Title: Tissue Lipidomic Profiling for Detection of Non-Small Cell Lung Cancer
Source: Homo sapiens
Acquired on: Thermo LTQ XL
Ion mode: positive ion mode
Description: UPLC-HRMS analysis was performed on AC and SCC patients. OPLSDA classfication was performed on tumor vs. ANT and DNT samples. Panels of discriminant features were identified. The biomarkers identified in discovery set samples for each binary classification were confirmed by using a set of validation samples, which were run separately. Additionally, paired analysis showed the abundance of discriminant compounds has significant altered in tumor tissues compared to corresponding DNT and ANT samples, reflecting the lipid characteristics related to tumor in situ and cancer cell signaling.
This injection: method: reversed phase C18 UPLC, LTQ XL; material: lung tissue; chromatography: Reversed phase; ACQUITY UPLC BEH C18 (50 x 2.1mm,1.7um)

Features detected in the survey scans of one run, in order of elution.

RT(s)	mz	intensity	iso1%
1027	197.1432	4.6e4	-
1027	900.7249	2.7e4	-
1027	1419.2608	2.6e4	-
1027	854.7276	5.7e4	-
1027	746.6811	2.4e4	-
1027	958.8186	2.2e4	83
1027	801.6941	2.0e4	60
1028	900.7622	4.2e4	-
1029	105.8720	1.5e5	-
1030	105.9834	8.5e4	-
1030	744.6639	4.4e4	53
1030	892.8212	2.4e4	-
1030	960.8341	2.1e4	83
1031	1499.4082	1.5e5	-
1031	1498.4066	9.4e4	-
1031	982.8675	3.0e4	-
1031	1364.4200	2.7e4	131
1031	926.7808	2.6e4	66
1031	994.8766	2.4e4	67
1032	914.8151	1.2e5	65
1032	957.7850	4.9e4	74
1032	867.7400	4.7e4	49
1032	934.8199	4.7e4	52
1032	866.8075	2.4e4	-
1032	815.7112	2.0e4	-
1033	103.0928	1.9e5	-
1033	931.7704	1.1e5	54
1033	968.8615	5.7e4	69
1033	908.8027	5.6e4	72
1033	841.7244	4.5e4	56
1033	1006.8739	3.6e4	-
1033	947.7449	2.6e4	75
1033	967.8402	2.1e4	-
1034	882.7880	5.6e4	68
1034	1030.8774	3.8e4	73
1034	926.8659	2.6e4	-
1034	1449.0506	2.3e4	88
1034	926.7688	2.2e4	-
1034	893.7553	2.2e4	-
1035	1004.8620	1.2e5	-
1035	856.7748	2.2e4	64
1036	918.8468	1.3e5	57
1036	103.4288	4.6e4	-
1036	100.6496	2.2e4	-
1036	902.7346	2.2e4	-
1036	902.8911	1.8e4	-
1037	1005.8653	7.5e4	-
1038	907.7704	2.2e5	55
1038	100.5379	1.7e5	-
1038	910.8197	5.6e4	56
1038	923.7448	5.4e4	-
1038	897.7293	4.9e4	79
1038	197.1422	4.6e4	-
1038	903.7692	3.9e4	-
1038	850.8275	3.8e4	48
1038	850.7442	2.9e4	-
1038	199.0815	2.3e4	-
1038	219.2032	2.0e4	-
1038	806.7587	2.0e4	-
1038	225.7070	1.9e4	-
1039	944.8619	9.5e4	61
1039	877.8362	5.0e4	-
1039	199.0877	2.2e4	-
1039	1317.2147	2.0e4	88
1040	369.3509	1.3e5	21
1040	884.8051	6.4e4	61
1040	902.7782	6.1e4	55
1040	829.7245	5.2e4	59
1040	902.8704	4.4e4	59
1040	1324.1862	3.9e4	-
1040	386.3771	3.7e4	-
1040	902.7569	2.3e4	49
1040	936.8357	2.3e4	73
1040	876.7175	2.1e4	-
1040	384.3351	1.9e4	-
1040	1019.9477	1.9e4	62
1040	970.8760	1.8e4	-
1041	103.2051	1.4e5	-
1041	855.7402	1.2e5	52
1041	668.6327	9.7e4	53
1041	103.3167	8.0e4	-
1041	933.7863	5.1e4	-
1041	694.6480	4.8e4	63
1041	197.1460	4.5e4	-
1041	924.7478	2.9e4	41
1041	199.0791	2.9e4	-
1041	902.8805	2.7e4	-
1041	1438.4383	2.5e4	112
1041	1302.2042	2.5e4	72
1041	146.6954	2.5e4	-
1041	876.8885	2.3e4	66
1041	871.7148	2.3e4	70
1041	904.8000	1.9e4	-
1041	902.9052	1.9e4	65
1042	1293.2179	1.6e5	104
1042	1345.2477	9.3e4	101
1042	858.7906	3.2e4	63
1042	877.8701	2.1e4	-
1042	902.7412	2.0e4	60
1042	960.8904	1.8e4	76
1043	1325.1903	3.7e4	64
1043	877.7714	2.0e4	-
1043	958.8666	2.0e4	-
1043	1371.2655	2.0e4	133
1043	720.6643	3.7e4	65
1043	934.7896	2.8e4	-
1043	962.8512	2.5e4	67
1043	857.7455	1.9e4	-
1044	860.8053	6.3e4	56
1044	1006.8780	6.3e4	66
1044	106.0959	5.7e4	-
1044	106.2073	2.9e4	-
1045	746.6802	1.0e5	49
1045	959.8007	3.6e4	55
1047	869.7561	3.0e4	-
1047	808.7739	2.6e4	-
1047	1032.8933	2.2e4	69
1048	916.8317	1.7e5	55
1048	843.7408	2.7e4	-
1048	895.7708	2.1e4	-
1048	904.8563	2.1e4	-
1050	103.1111	1.9e5	-
1050	834.7900	4.6e4	65
1050	886.8215	2.5e4	-
1050	913.8393	1.9e4	-
1052	943.8507	2.5e4	-
1053	912.8361	4.3e4	-
1053	938.8513	2.1e4	69
1053	983.8812	6.6e4	-
1053	103.4292	6.0e4	-
1053	935.8014	3.2e4	61
1053	103.5407	3.1e4	-
1053	972.8942	2.3e4	-
1053	932.8857	2.0e4	-
1054	100.5386	2.0e5	-
1054	909.7869	1.3e5	55
1054	100.6501	1.2e5	-
1054	100.7619	3.6e4	-
1054	925.7602	2.3e4	80
1054	103.6529	1.9e4	-
1056	883.7716	8.4e4	60
1056	946.8788	6.3e4	-
1056	857.7564	6.2e4	61
1058	982.8777	8.9e4	-
1058	1008.8942	3.2e4	83
1061	888.8361	2.2e4	61
1062	862.8213	6.6e4	52
1063	810.7890	1.9e4	53
1064	866.8173	1.4e5	60
1064	836.8058	5.0e4	60
1067	984.8941	6.5e4	-
1070	958.8792	1.8e5	57
1070	985.8962	4.2e4	-
1070	937.8167	2.2e4	62
1071	100.7625	3.0e4	-
1071	911.8026	2.6e4	71
